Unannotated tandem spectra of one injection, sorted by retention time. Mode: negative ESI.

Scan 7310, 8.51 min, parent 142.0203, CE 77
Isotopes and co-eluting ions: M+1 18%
59.0139 100
60.0172 90
81.0294 17
95.1194 16

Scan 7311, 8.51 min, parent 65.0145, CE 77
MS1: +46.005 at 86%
47.1178 9
65.0146 100

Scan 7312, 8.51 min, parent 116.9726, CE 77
73.0297 100
78.0643 10
99.9258 15

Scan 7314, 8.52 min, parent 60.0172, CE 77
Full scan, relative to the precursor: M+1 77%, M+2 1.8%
60.0173 100

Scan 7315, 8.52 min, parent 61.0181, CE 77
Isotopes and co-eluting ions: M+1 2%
61.0181 100

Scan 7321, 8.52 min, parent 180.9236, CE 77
41.5804 24
47.4978 25
59.8163 22
76.2278 24
83.0254 100
124.1144 24
144.5802 23

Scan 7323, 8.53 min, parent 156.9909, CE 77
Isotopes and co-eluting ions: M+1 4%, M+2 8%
59.0139 100

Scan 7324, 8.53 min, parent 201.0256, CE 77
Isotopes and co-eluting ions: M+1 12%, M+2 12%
59.0139 100
157.0358 5
201.0247 4

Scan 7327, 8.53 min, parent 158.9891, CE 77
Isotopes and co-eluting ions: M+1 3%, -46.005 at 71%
59.0140 100
99.9258 19
114.9206 11
116.9286 34

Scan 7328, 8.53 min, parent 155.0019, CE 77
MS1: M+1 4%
40.6712 100
92.1680 73
113.0367 86

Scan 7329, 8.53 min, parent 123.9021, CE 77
68.9202 6
83.0116 6
95.0438 6
109.0691 7
123.9022 100

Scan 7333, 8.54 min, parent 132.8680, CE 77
41.3039 3
115.4738 3
132.8680 100

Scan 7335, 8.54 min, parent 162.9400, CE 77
45.7381 9
49.2161 9
55.6024 9
58.8685 11
60.8689 11
61.9885 100
109.1099 10
116.2732 10

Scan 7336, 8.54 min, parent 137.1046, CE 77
56.6751 6
58.8223 5
68.1885 6
94.3088 6
137.1047 100

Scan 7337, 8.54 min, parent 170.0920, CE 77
72.0092 39
153.0659 100
158.9485 28
170.0922 42

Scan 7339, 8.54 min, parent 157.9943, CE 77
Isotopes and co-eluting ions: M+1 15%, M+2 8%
57.9759 86
59.0140 88
60.0172 100
117.8854 53

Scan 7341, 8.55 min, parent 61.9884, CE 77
45.9935 7
61.9884 100

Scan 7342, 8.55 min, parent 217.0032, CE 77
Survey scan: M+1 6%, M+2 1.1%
59.0139 100
174.9927 29
217.0030 7

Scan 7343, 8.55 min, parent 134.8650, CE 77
53.0454 2
134.8654 100

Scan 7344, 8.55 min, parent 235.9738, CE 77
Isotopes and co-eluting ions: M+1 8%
59.0139 100
73.7147 10
76.4120 10
83.0288 10
83.2283 12
91.8103 11
128.4884 13
166.5493 11
234.0829 10

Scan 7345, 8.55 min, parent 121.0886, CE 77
47.9895 7
93.8980 9
121.0887 100

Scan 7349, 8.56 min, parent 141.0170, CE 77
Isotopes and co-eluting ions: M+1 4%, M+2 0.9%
59.0139 100

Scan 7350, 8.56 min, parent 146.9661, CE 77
45.9936 4
61.9884 100

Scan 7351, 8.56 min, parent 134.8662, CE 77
40.0282 3
42.2854 3
47.8768 3
95.1760 3
134.8656 100

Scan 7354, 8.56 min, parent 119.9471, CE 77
45.9934 8
61.9884 100
64.7711 7
66.3564 8
91.3147 7
105.1649 8

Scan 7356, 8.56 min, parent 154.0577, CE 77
47.9995 100
82.9334 15

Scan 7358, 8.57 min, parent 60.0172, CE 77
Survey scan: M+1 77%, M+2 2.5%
60.0173 100

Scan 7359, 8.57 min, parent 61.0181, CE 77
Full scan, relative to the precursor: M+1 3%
61.0181 100

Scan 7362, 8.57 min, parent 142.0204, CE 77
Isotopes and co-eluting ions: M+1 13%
42.0102 15
59.0138 93
60.0173 100
117.9378 16

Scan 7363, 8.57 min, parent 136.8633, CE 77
43.0153 9
136.8628 100

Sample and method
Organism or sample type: Escherichia coli
Mass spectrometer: Thermo Orbitrap Exploris 240
Run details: treatment: untreated growth control; strain: clinical isolate; material: bacterial cell pellet; time: 2 h; timepoint: 2h
Dataset: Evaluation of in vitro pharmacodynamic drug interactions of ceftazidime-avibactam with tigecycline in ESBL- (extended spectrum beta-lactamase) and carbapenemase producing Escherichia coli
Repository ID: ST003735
